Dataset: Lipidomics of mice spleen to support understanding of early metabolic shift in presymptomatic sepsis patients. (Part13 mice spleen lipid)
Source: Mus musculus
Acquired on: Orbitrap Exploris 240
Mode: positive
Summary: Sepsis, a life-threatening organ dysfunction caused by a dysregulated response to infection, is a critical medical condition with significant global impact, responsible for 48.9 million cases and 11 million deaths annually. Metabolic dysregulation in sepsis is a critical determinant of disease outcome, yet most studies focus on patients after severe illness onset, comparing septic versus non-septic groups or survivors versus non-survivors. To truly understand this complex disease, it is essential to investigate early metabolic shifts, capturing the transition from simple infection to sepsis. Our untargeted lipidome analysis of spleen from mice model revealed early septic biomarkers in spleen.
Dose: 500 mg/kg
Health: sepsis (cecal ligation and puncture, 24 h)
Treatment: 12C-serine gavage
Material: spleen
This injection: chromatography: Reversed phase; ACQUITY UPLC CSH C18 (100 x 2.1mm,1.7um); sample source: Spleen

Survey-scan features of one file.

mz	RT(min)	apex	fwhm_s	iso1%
358.259	0.62	3.6e6	3	-
583.377	0.63	7.5e6	2	72
430.243	0.64	3.7e7	4	21
224.084	0.64	3.1e6	5	-
221.074	0.65	5.7e6	5	20
219.174	0.65	3.4e6	5	16
367.269	0.66	2.9e6	5	-
713.422	0.67	1.1e7	6	40
344.207	0.67	4.9e6	5	18
357.215	0.67	2.7e6	5	44
498.804	0.69	2.8e6	9	59
205.079	0.71	2.4e8	3	12
471.073	0.71	2.2e7	3	26
267.001	0.71	6.6e6	4	-
268.999	0.71	3.2e6	5	-
449.348	0.72	1.5e7	3	31
393.286	0.72	7.4e6	3	-
376.259	0.72	4.8e6	3	-
460.269	0.74	1.9e8	5	29
619.284	0.74	8.9e6	3	46
219.095	0.74	4.8e6	4	-
587.312	0.74	3.5e6	3	-
415.211	0.75	1.1e9	3	26
488.301	0.75	4.6e8	4	30
432.238	0.75	3.0e8	3	27
846.442	0.75	7.5e7	3	54
474.285	0.75	5.6e7	5	30
202.078	0.75	3.1e7	3	11
281.138	0.75	3.0e7	3	15
453.167	0.75	2.8e7	5	26
458.254	0.75	2.2e7	3	29
295.118	0.75	1.7e7	3	12
397.201	0.75	1.6e7	3	27
437.193	0.75	1.4e7	5	29
652.303	0.75	1.4e7	3	42
867.372	0.75	1.4e7	3	60
299.121	0.75	1.2e7	4	18
502.316	0.75	9.6e6	4	36
851.398	0.75	6.9e6	3	50
203.086	0.75	6.5e6	3	-
516.332	0.75	6.2e6	3	23
473.264	0.75	3.0e6	5	44
263.082	0.75	2.7e6	4	-
446.253	0.76	4.8e6	5	20
736.354	0.76	3.5e6	5	-
223.064	0.76	3.0e6	4	-
250.119	0.77	3.2e7	3	13
664.323	0.77	3.5e6	2	-
390.219	0.82	3.7e6	3	25
288.253	0.86	3.9e6	3	18
245.111	0.87	1.6e7	3	14
470.290	0.88	4.4e6	4	33
506.267	0.89	5.7e6	3	33
223.064	0.89	4.8e6	4	-
433.178	0.89	4.8e6	3	23
266.150	0.90	6.0e6	3	14
210.087	0.90	5.0e6	3	9
572.437	0.93	3.0e6	5	32
288.253	0.94	6.1e6	3	19
528.411	0.94	2.9e6	6	30
484.384	0.97	2.9e6	5	24
568.340	1.00	5.1e7	4	33
372.311	1.00	3.0e6	4	23
718.531	1.00	2.8e6	5	37
674.505	1.01	2.9e6	6	39
494.324	1.02	2.0e7	6	25
790.552	1.02	3.5e6	4	46
746.526	1.03	5.2e6	4	43
630.479	1.03	3.9e6	5	31
544.340	1.04	3.6e8	4	31
526.293	1.04	1.5e7	3	28
566.322	1.04	1.5e7	3	30
582.296	1.04	4.8e6	3	30
586.453	1.04	3.3e6	5	42
702.500	1.05	7.4e6	3	39
1087.674	1.05	3.6e6	3	63
542.426	1.06	4.0e6	5	29
1063.675	1.06	3.5e6	3	60
520.340	1.07	3.6e8	3	30
297.082	1.07	4.2e7	4	-
223.064	1.07	2.9e7	4	-
389.112	1.07	2.3e7	4	29
299.062	1.07	1.9e7	4	-
371.101	1.07	1.2e7	4	36
298.082	1.07	9.7e6	3	-
658.474	1.07	9.3e6	4	38
202.078	1.07	7.1e6	5	9
281.051	1.07	4.7e6	4	20
225.043	1.07	4.6e6	4	-
300.061	1.07	3.6e6	4	-
558.296	1.07	3.5e6	3	32
1039.673	1.07	3.3e6	3	63
570.356	1.09	1.8e7	3	33
542.322	1.09	1.1e7	3	29
614.448	1.09	8.6e6	4	40
299.078	1.09	6.0e6	3	14
434.170	1.09	5.7e6	5	34
224.062	1.09	3.7e6	4	10
498.400	1.09	3.5e6	5	30
427.068	1.09	3.2e6	5	35
554.287	1.09	3.1e6	3	35
225.060	1.09	3.0e6	3	-
411.094	1.09	2.9e6	5	-
502.293	1.10	2.5e7	4	32
570.421	1.11	9.0e6	3	32
454.374	1.11	3.3e6	5	22
526.395	1.13	6.5e6	3	30
424.342	1.13	5.7e6	4	26
478.293	1.13	5.2e6	4	26
530.288	1.14	5.7e6	3	24
482.369	1.15	3.7e6	3	27
546.355	1.18	2.2e7	4	31
282.279	1.24	3.2e6	3	23
572.371	1.31	1.4e7	4	33
330.337	1.31	1.0e7	4	21
400.342	1.33	3.8e7	4	26
522.355	1.34	5.8e7	4	30
496.340	1.35	7.3e7	4	27
530.324	1.37	4.8e6	3	28
556.442	1.37	2.9e6	4	29
426.358	1.39	1.3e7	4	29
512.416	1.40	2.9e6	4	32
529.399	1.41	2.0e7	5	28
454.293	1.41	4.1e6	3	24
463.131	1.43	1.8e8	3	41
371.101	1.43	9.5e7	3	29
297.082	1.43	8.2e7	3	-
223.064	1.43	7.3e7	3	-
445.120	1.43	6.6e7	3	38
508.188	1.43	3.8e7	5	43
480.157	1.43	3.5e7	3	43
299.062	1.43	3.4e7	4	-
298.082	1.43	1.8e7	3	-
485.113	1.43	1.4e7	5	38
355.070	1.43	1.3e7	3	26
501.086	1.43	1.3e7	5	36
299.078	1.43	1.2e7	3	16
281.051	1.43	9.6e6	5	-
224.062	1.43	8.7e6	3	9
225.043	1.43	8.6e6	3	-
202.078	1.43	7.2e6	5	11
300.061	1.43	7.2e6	3	-
522.204	1.43	7.1e6	5	44
225.060	1.43	6.2e6	5	-
301.058	1.43	4.5e6	3	18
467.125	1.43	4.5e6	3	22
429.089	1.43	4.2e6	3	42
548.371	1.43	4.2e6	5	29
248.059	1.43	3.0e6	3	-
227.022	1.43	2.8e6	4	-
531.274	1.44	8.6e6	4	36
548.301	1.44	4.2e6	5	39
468.389	1.44	3.6e6	4	26
604.363	1.45	1.6e7	4	44
424.363	1.48	3.1e6	4	26
480.309	1.49	3.4e6	5	24
438.298	1.61	3.2e6	4	25
382.368	1.83	4.0e6	4	28
358.368	1.84	1.8e7	4	23
428.374	1.88	4.0e6	5	27
524.371	1.91	2.4e7	5	30
596.223	2.00	1.1e7	6	57
559.131	2.00	1.1e7	4	50
298.347	2.00	7.1e6	3	18
554.176	2.01	4.9e8	5	51
371.101	2.01	4.3e8	5	32
537.149	2.01	1.2e8	5	46
582.207	2.01	7.7e7	5	50
519.139	2.01	4.0e7	5	52
355.070	2.01	3.3e7	5	27
575.105	2.01	1.2e7	5	54
299.062	2.01	6.9e6	5	-
445.120	2.01	6.4e6	5	37
315.093	2.01	5.4e6	5	16
225.043	2.01	5.0e6	5	-
568.191	2.01	3.2e6	5	-
281.052	2.01	3.1e6	5	-
224.063	2.01	3.0e6	5	-
223.064	2.02	2.1e7	5	-
202.078	2.02	1.7e7	4	9
482.324	2.02	7.5e6	5	34
375.095	2.02	5.8e6	4	16
297.082	2.02	5.8e6	5	28
203.086	2.02	3.8e6	3	-
518.369	2.06	3.7e6	4	-
574.431	2.06	2.7e6	4	-
284.331	2.07	1.0e7	4	21
691.530	2.17	1.2e7	7	41
685.578	2.17	3.2e6	6	-
690.533	2.17	2.8e6	7	-
686.574	2.18	1.4e7	6	40
353.266	2.18	9.4e6	4	20
745.514	2.18	8.7e6	5	44
515.396	2.18	6.0e6	3	61
415.237	2.18	4.8e6	5	20
707.503	2.18	3.2e6	7	44
228.196	2.23	3.4e6	3	15
371.101	2.24	2.9e7	4	30
355.070	2.24	4.0e6	4	31
440.410	2.25	1.2e8	4	29
